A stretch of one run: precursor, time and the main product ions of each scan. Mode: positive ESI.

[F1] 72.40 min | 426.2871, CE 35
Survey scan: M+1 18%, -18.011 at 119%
221.9651, 13
228.9969, 7
257.1861, 7
260.0758, 7
265.0641, 32
298.2190, 6
378.0280, 19
391.8986, 16
407.9301, 100

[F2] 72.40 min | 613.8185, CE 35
265.0982, 47
309.2897, 12
314.0378, 14
343.1795, 30
343.7899, 17
412.7295, 14
481.4362, 32
527.1768, 29
535.5932, 21
536.6367, 26
546.0629, 16
553.3388, 28
567.6750, 35
577.2236, 45
595.3998, 30
596.2542, 100

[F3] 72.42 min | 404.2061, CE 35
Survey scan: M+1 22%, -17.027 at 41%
155.1995, 4
279.2979, 4
282.0952, 5
337.9994, 15
342.3270, 6
351.1958, 5
354.8508, 7
356.3351, 21
370.2888, 5
374.2642, 6
388.3098, 100

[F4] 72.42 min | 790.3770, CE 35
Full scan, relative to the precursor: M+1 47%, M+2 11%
344.1332, 100
412.2766, 27
517.3313, 38
616.0794, 21
741.4254, 15

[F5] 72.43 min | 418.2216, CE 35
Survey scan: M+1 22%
267.8728, 7
282.2504, 7
370.1435, 7
388.3050, 100
401.4309, 16

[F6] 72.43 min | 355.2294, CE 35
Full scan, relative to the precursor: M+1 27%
261.2391, 6
301.3137, 4
313.9728, 31
337.3051, 100

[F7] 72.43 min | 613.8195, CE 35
270.0143, 48
291.2368, 61
371.2627, 20
431.2776, 14
445.0016, 26
457.1087, 27
462.9084, 23
483.2150, 21
488.2271, 18
499.5949, 38
549.4753, 84
583.0848, 100

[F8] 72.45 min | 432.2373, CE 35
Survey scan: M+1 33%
262.9130, 6
267.1830, 6
280.9682, 16
283.2130, 4
341.3374, 5
369.1353, 6
387.1609, 100
395.3319, 7
413.3422, 16
415.3183, 9

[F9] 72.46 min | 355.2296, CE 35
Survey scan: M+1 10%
297.1038, 4
313.8162, 30
337.2453, 100

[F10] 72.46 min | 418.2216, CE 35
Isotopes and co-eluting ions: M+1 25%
292.6906, 4
370.2551, 5
372.9489, 5
387.3043, 10
388.2607, 100

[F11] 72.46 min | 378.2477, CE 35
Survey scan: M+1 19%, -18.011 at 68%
113.0623, 42
139.1664, 40
147.1577, 35
153.1517, 19
163.0505, 44
165.0701, 42
197.1658, 21
206.9722, 26
255.2024, 23
279.0983, 24
288.9526, 16
295.3598, 21
306.2670, 22
328.8668, 24
343.1378, 29
350.3754, 39
360.1775, 41
361.1537, 100

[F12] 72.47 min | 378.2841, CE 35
127.1484, 11
132.8489, 8
160.8564, 11
163.0589, 18
185.0744, 22
187.1447, 21
197.1049, 17
200.8082, 10
207.1806, 25
221.1792, 13
229.1765, 8
277.2484, 30
288.9467, 19
299.2955, 14
307.0885, 20
318.9486, 13
360.3391, 88
361.0937, 100

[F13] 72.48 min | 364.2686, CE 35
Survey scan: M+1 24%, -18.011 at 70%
106.9977, 30
135.1720, 18
141.1819, 11
149.0603, 14
151.0131, 14
171.0757, 13
174.9803, 22
189.0494, 14
199.1721, 23
201.2032, 31
217.1644, 12
223.1720, 19
301.9882, 21
308.2315, 19
323.1781, 46
328.1724, 20
346.1093, 100
347.2534, 37

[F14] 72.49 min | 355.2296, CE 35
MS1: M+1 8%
225.1679, 8
313.7435, 25
337.2881, 100

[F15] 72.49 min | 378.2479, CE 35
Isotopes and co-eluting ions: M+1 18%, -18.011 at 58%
135.0290, 20
139.1649, 25
144.8293, 49
147.0502, 41
177.0696, 16
277.8286, 22
286.9447, 16
288.7565, 23
295.3684, 48
302.1068, 16
332.7574, 17
337.1212, 20
342.2027, 45
343.0816, 98
347.2480, 15
350.3928, 31
360.1688, 100
361.1171, 92

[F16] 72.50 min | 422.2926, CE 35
160.9883, 15
229.1678, 12
279.1041, 14
283.2151, 22
297.2398, 23
337.2789, 100
338.9869, 16
339.9932, 14
355.1185, 30
357.0112, 16
372.8272, 25
381.0933, 18
386.3756, 20
387.3057, 20
393.8676, 17
402.9548, 16
404.2738, 41
405.2263, 56

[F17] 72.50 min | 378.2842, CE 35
118.9853, 10
144.8685, 9
147.1353, 9
151.0984, 20
165.0860, 10
196.8820, 24
205.1710, 11
266.9865, 11
288.9019, 12
311.3334, 12
329.2219, 13
334.3688, 8
336.9146, 16
341.1363, 9
342.8786, 66
345.6812, 10
360.2116, 100
361.1265, 49

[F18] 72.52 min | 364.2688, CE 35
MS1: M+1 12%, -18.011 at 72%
157.1279, 15
158.8481, 17
161.0549, 9
201.1505, 63
221.1061, 18
276.1625, 26
304.3773, 57
328.1253, 20
328.7262, 23
332.9470, 8
346.1138, 100
347.1554, 29

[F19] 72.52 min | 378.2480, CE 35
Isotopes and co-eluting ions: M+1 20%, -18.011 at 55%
127.1379, 43
140.1165, 13
155.1909, 35
159.0349, 37
191.1511, 15
194.9472, 25
226.7584, 14
248.9916, 32
259.0935, 15
277.2984, 11
286.9590, 18
289.1322, 27
291.2894, 28
292.3590, 13
314.0885, 11
333.0686, 32
360.1304, 100
361.1720, 67

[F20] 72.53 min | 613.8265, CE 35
207.2208, 51
285.1314, 19
297.1651, 33
396.9474, 33
413.4942, 64
415.2955, 41
455.1711, 77
469.2669, 58
495.5699, 57
499.3221, 39
499.9638, 16
525.5436, 52
542.3627, 31
577.1793, 24
577.9091, 21
596.0071, 100

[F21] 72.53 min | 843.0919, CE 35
579.0935, 85
799.1327, 100

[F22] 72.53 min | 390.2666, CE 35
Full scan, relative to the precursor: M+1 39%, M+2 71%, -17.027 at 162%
123.1159, 6
227.9823, 8
238.0919, 4
243.2216, 7
255.2427, 14
259.8868, 14
288.1772, 6
315.3365, 8
323.3954, 13
336.9299, 10
339.1989, 9
341.3378, 100
355.3246, 52
358.9263, 42
372.2331, 36
373.1143, 34

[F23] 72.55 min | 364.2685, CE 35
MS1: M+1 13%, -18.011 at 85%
120.8975, 7
123.0377, 7
125.1351, 9
131.0266, 12
147.1075, 7
164.9989, 10
193.1584, 9
195.0721, 12
231.2903, 7
237.1348, 15
278.2076, 9
279.2895, 14
295.3442, 12
318.1829, 8
329.1258, 15
335.1158, 9
346.1413, 100
346.9848, 21

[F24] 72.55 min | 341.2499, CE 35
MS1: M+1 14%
247.3084, 8
323.2972, 100

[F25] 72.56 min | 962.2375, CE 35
340.5409, 65
401.2731, 36
717.9615, 100
825.1570, 12

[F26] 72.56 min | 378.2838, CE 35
144.9579, 12
165.0050, 20
184.9850, 11
195.2521, 14
217.1388, 15
258.9399, 9
277.2127, 13
289.3127, 15
290.1592, 16
329.2507, 18
332.3966, 13
337.1801, 14
342.3457, 46
343.1267, 34
346.7761, 11
360.3701, 100
361.1876, 41
369.1048, 17

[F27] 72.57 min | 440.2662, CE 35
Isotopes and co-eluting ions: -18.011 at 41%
171.0706, 5
207.2245, 9
226.8847, 16
295.0843, 9
322.9863, 15
353.7994, 13
380.0575, 6
387.1243, 25
395.3974, 13
404.4044, 9
422.3114, 100
423.3181, 65

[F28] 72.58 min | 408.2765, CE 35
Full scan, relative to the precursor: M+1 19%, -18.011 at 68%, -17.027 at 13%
229.0804, 23
247.2260, 33
255.2838, 17
264.3251, 19
265.1853, 28
289.1118, 19
301.2073, 16
323.1505, 26
337.1609, 52
350.3219, 44
355.3717, 100
356.9246, 42
363.1025, 21
366.9931, 30
372.9783, 56
379.4023, 23
386.0923, 20
390.0004, 74

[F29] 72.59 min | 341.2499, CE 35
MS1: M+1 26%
211.0730, 6
305.3427, 6
323.3430, 100

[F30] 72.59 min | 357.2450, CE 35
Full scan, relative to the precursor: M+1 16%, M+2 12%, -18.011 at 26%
173.0074, 4
251.2689, 22
260.0106, 5
265.2763, 17
273.0883, 7
278.0378, 5
310.2324, 4
313.1765, 13
319.1734, 5
323.1888, 5
337.2399, 5
341.3158, 100

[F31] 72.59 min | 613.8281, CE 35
367.2216, 72
382.9093, 75
430.0211, 100
567.5538, 62
568.2047, 46
570.2428, 62
595.5739, 59
596.3892, 75

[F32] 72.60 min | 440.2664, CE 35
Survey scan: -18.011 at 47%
146.9940, 8
176.9887, 13
241.1779, 27
283.1353, 9
310.2394, 7
312.3568, 11
346.2914, 33
350.7801, 7
366.4458, 14
378.3575, 15
386.8352, 35
395.3327, 6
399.4386, 7
404.9275, 33
415.8724, 7
421.4399, 14
422.2251, 100
422.8408, 15

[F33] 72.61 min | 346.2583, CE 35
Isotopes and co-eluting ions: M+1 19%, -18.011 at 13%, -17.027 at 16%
120.9335, 36
159.1971, 19
161.1693, 23
208.9830, 22
227.0979, 33
235.1736, 20
241.2032, 44
249.1420, 56
250.0536, 38
257.2939, 23
275.3397, 56
293.3290, 100
300.0478, 21
301.0030, 26
310.2057, 23
315.0318, 33
328.3365, 86
329.1636, 60

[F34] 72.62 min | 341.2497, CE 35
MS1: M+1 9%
247.2799, 4
323.2781, 100

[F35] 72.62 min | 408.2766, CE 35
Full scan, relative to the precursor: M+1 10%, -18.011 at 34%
225.0380, 52
296.1840, 37
323.1583, 9
359.2188, 26
367.1948, 39
371.8393, 20
390.3319, 100

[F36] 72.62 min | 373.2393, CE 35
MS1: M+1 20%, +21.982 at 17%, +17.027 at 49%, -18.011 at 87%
149.1863, 12
157.0075, 10
169.1093, 15
178.8387, 6
187.2259, 10
203.1378, 8
223.0482, 8
242.9063, 11
246.2053, 8
257.1889, 8
279.2599, 8
292.1689, 9
310.1637, 7
313.2102, 8
328.1788, 6
337.3983, 15
339.2424, 17
355.2572, 100

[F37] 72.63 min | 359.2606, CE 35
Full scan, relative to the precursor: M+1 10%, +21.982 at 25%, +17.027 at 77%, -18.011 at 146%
251.1596, 18
323.9632, 7
341.3166, 100

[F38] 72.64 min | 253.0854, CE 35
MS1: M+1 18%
118.9453, 5
150.9934, 100
165.0548, 5
167.0651, 5
177.1425, 5
195.0462, 7
197.0309, 9
207.1073, 4
217.0824, 5
224.9682, 14
231.8870, 8
234.1053, 6
235.2054, 90
238.0639, 15
239.0736, 10

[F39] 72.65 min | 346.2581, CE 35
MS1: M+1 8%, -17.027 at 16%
91.8959, 7
125.1316, 7
130.9680, 7
137.1742, 9
197.2177, 14
201.0301, 9
211.0299, 22
253.0039, 11
257.0892, 6
275.3069, 90
282.3215, 8
283.0570, 7
295.0373, 11
297.2393, 8
309.8507, 9
311.3104, 7
328.2308, 100
328.9965, 8

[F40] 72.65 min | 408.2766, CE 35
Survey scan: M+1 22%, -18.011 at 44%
205.1736, 5
284.9881, 16
313.1443, 9
355.1460, 6
366.3379, 7
367.1894, 12
373.0118, 100
380.4084, 13
390.3023, 55
391.0243, 15

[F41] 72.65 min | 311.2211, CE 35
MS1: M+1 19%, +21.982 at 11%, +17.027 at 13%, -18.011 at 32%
211.0083, 4
251.1989, 4
253.1757, 11
274.8287, 6
293.2331, 100

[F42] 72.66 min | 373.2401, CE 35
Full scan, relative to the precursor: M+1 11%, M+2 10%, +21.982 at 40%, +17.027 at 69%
135.0729, 6
161.0745, 6
196.9534, 5
198.9680, 6
239.2053, 5
255.1896, 5
267.2007, 6
279.2635, 31
281.2842, 29
326.1738, 6
327.1904, 6
328.3322, 6
332.3183, 6
339.1457, 5
341.8929, 8
355.2183, 100
356.3947, 6
359.3912, 12

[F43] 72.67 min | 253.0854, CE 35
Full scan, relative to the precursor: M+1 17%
128.9701, 10
150.9724, 100
151.9677, 4
169.0558, 7
177.1382, 19
179.1243, 4
184.8905, 5
193.1523, 5
217.1454, 11
225.1890, 11
235.0675, 34
238.1619, 32

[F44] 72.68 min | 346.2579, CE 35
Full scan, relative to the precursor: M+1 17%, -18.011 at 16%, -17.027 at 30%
159.0697, 6
187.1388, 21
190.9741, 7
199.1702, 15
202.9167, 7
215.0535, 21
225.0840, 20
241.1072, 65
247.2664, 11
251.1248, 26
258.1489, 8
275.2504, 100
293.3304, 39
304.7892, 6
327.0547, 8
328.2827, 48
329.0420, 46
333.1370, 8

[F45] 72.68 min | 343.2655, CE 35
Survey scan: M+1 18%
307.3428, 6
325.3448, 100

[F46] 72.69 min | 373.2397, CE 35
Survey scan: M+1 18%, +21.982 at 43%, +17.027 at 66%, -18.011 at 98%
235.7953, 10
261.3138, 6
279.3268, 16
337.2454, 11
355.1691, 100

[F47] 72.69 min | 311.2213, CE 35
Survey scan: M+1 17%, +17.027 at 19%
275.1639, 7
293.2143, 100

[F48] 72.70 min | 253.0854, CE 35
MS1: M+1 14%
123.1059, 5
128.8652, 9
151.0369, 100
167.1300, 5
197.0805, 8
225.0246, 13
235.1865, 18
238.0647, 18

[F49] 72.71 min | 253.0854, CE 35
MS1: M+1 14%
147.9390, 7
151.1000, 100
152.0396, 44
153.0338, 11
165.0744, 5
186.0933, 21
194.9252, 8
198.1872, 6
209.9143, 10
217.0496, 11
225.2417, 10
226.1636, 11
236.2240, 25
239.0066, 26
240.2499, 7

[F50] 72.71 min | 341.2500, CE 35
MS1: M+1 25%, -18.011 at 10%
325.2245, 100

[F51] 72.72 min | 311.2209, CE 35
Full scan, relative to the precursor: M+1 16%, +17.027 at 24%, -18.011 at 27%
253.0637, 5
275.2303, 9
293.2402, 100

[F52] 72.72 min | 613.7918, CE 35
200.2451, 11
281.2531, 27
337.1846, 22
345.3174, 25
346.8262, 24
397.1857, 13
437.5093, 18
450.9507, 47
469.4258, 35
550.9567, 12
554.2145, 62
557.0739, 26
568.3033, 87
569.6481, 15
572.1785, 39
576.9017, 23
578.3894, 27
596.2594, 100

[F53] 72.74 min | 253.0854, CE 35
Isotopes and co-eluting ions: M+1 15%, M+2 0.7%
107.9834, 13
134.8666, 10
150.9441, 100
151.9582, 80
153.0434, 13
166.9014, 11
177.0182, 12
179.1488, 8
182.1535, 35
186.2017, 8
207.1551, 8
212.2219, 12
225.1930, 39
226.1734, 45
236.1646, 25
238.0111, 9
239.2547, 53
240.1505, 66

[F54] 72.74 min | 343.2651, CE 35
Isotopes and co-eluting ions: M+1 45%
325.2671, 100

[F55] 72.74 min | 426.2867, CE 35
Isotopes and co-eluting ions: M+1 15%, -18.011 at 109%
281.1944, 89
325.1995, 15
339.1073, 41
390.7367, 15
407.7165, 56
408.3427, 93
417.3441, 100

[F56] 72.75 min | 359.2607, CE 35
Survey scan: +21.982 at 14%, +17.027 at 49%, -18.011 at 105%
251.3120, 17
265.2946, 7
315.2056, 5
323.3091, 6
341.2431, 100

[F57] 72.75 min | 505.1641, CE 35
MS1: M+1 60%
176.9683, 9
236.9274, 9
253.0651, 100
258.8848, 10
309.2385, 25
310.1723, 6
311.3788, 34
343.3801, 20
369.9300, 6
410.0482, 18
416.1714, 12
460.2690, 14
469.7147, 28
474.3843, 9
486.9990, 71

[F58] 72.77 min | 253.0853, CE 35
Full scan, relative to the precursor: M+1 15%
129.0506, 10
129.9107, 5
151.0292, 100
151.9705, 40
168.9972, 4
176.0190, 5
197.0773, 7
207.2129, 5
225.2176, 13
226.0921, 5
238.1637, 14
239.2089, 11

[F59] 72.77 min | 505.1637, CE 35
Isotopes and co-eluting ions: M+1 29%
233.0715, 8
253.2272, 100
283.1607, 13
312.9675, 20
337.9472, 12
349.7807, 18
394.3791, 11
397.1992, 6
399.3246, 9
416.3336, 8
441.3995, 14
444.5262, 7
447.3887, 12
459.7766, 26
463.2629, 8
486.1681, 19
486.8697, 10
496.5257, 12

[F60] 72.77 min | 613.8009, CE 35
213.1317, 51
309.2355, 27
357.3205, 34
367.3602, 37
368.3483, 100
438.2388, 65
465.1428, 24
499.2828, 50
513.2997, 49
515.7641, 34
520.2723, 26
536.5136, 26
538.2081, 74
547.2465, 92
554.5092, 68
594.9502, 58
596.1479, 79
597.4626, 32

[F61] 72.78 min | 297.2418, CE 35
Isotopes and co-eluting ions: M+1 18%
197.0934, 5
237.2175, 5
239.1757, 12
240.8828, 4
279.2484, 100
288.1771, 8

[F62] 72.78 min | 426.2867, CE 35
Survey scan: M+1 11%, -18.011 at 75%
120.9241, 11
190.9775, 6
202.9165, 9
269.2317, 7
282.0686, 9
297.2146, 5
301.3598, 5
344.7668, 26
355.1678, 13
358.4358, 13
366.3715, 15
367.2563, 7
384.9660, 10
388.9612, 10
393.2377, 7
398.3225, 10
408.1248, 100
409.0736, 22

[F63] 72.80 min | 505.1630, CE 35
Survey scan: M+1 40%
253.1719, 100
255.1636, 5
283.1844, 6
325.2021, 5
430.4157, 4
441.0064, 7
443.4119, 4
469.1766, 5
486.8831, 9
487.5286, 10

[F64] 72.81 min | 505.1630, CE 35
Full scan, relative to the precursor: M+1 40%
209.9488, 19
253.1908, 100
254.2117, 42
255.1590, 18
264.7867, 22
311.3112, 21
312.2430, 20
313.2103, 34
341.2516, 15
345.3849, 28
347.3827, 31
401.2953, 19
426.4365, 32
452.9936, 20
469.7005, 32
476.5822, 18
489.2367, 20
496.5666, 18

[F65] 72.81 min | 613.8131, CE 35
218.9542, 21
308.9363, 48
359.1712, 44
421.0716, 38
423.2665, 86
520.4527, 21
551.0982, 69
552.6951, 23
568.2347, 52
577.3880, 100
580.4471, 31
596.1036, 40
604.4116, 89

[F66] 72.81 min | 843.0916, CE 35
463.4492, 24
495.0509, 12
523.3156, 15
589.9839, 67
698.2520, 60
743.1254, 52
746.6010, 20
806.8403, 61
811.5668, 67
824.9047, 100

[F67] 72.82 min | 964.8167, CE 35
644.1163, 100
920.7297, 23
936.3712, 36

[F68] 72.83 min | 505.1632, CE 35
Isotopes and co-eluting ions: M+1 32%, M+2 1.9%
214.1885, 9
215.2717, 6
253.1986, 100
254.2643, 18
254.8903, 29
335.2912, 23
403.9773, 8
412.2707, 13
442.4991, 12
457.2267, 17
464.0440, 7
474.5192, 5
485.3588, 19
487.5430, 37
488.4133, 14
489.4543, 25

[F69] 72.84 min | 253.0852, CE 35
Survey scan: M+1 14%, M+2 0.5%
105.9480, 6
118.9552, 10
120.8772, 6
130.0607, 7
151.0680, 53
152.0383, 100
152.9104, 39
154.9285, 9
170.1622, 7
187.1672, 8
194.8808, 9
211.0604, 10
219.2045, 16
226.0935, 33
237.1889, 97
238.1797, 20
239.2455, 38
240.1671, 15

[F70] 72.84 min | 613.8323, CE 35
221.1056, 16
287.2353, 27
344.3207, 33
360.9651, 51
391.8018, 31
425.6784, 38
435.3803, 33
455.2643, 53
469.3360, 100
469.9767, 16
579.7258, 32
581.6487, 44
585.5646, 27
595.8917, 47
597.3068, 15
604.6296, 59

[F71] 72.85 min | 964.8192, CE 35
543.4244, 79
756.6824, 75
850.6861, 100
866.5487, 36
884.5515, 38
920.0526, 85

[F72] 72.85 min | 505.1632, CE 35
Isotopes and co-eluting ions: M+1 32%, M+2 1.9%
183.1395, 8
233.0474, 5
253.0640, 19
253.9571, 28
255.2362, 27
311.1424, 9
313.2512, 10
321.3928, 5
345.2620, 10
349.4184, 7
366.2387, 9
375.3774, 6
394.3440, 10
416.7047, 13
447.4194, 17
469.6975, 5
474.7733, 5
488.9210, 100

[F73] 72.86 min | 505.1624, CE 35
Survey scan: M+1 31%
253.2948, 52
254.1969, 100
255.1747, 8
269.3285, 5
283.2986, 5
311.2881, 16
313.2706, 9
331.3431, 7
361.2058, 6
367.7854, 5
373.1226, 9
386.0374, 5
431.3651, 4
448.3400, 4
460.0890, 5
479.0641, 5
487.5382, 12

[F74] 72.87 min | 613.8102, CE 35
314.3214, 29
315.1430, 23
317.3936, 28
321.2504, 22
361.3204, 93
362.1036, 60
368.3068, 27
442.2211, 32
455.0011, 73
511.2416, 36
523.6508, 46
525.1523, 45
535.3123, 43
556.6979, 24
567.0941, 30
591.1017, 100
595.3140, 72
596.5057, 39

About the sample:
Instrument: LTQ-FT (Thermo Fisher Scientific)
This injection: a blank or control run
Title: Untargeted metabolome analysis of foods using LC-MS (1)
